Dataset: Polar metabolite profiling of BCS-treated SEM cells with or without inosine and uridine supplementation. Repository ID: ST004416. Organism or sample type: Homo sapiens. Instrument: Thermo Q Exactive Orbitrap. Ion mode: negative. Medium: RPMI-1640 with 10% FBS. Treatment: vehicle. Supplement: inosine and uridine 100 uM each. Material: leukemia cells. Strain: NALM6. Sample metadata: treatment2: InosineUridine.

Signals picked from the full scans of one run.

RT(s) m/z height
382 291.974 2.6e5
382 394.915 2.4e5
382 156.031 2.0e5
382 514.029 1.9e5
382 279.036 1.9e5
382 241.036 1.7e5
382 139.005 1.5e5
382 139.024 1.5e5
382 458.902 1.5e5
382 397.042 1.3e5
382 169.989 1.2e5
383 218.036 1.0e6
383 375.074 8.7e5
383 487.094 6.6e5
383 162.042 4.8e5
383 244.046 1.4e5
383 123.903 1.3e5
384 153.021 6.9e5
384 113.026 6.2e5
384 297.046 4.6e5
384 593.117 4.0e5
384 260.054 3.0e5
384 477.088 2.3e5
384 108.004 2.1e5
384 143.109 2.0e5
384 186.088 1.8e5
385 367.006 3.4e5
385 261.047 2.9e5
385 129.016 2.6e5
385 164.990 2.3e5
385 182.996 2.1e5
385 225.041 2.1e5
385 340.204 2.1e5
385 126.906 1.6e5
385 848.607 1.6e5
385 679.019 1.5e5
385 592.121 1.3e5
385 153.990 8.8e4
386 88.004 1.5e6
386 87.009 1.4e6
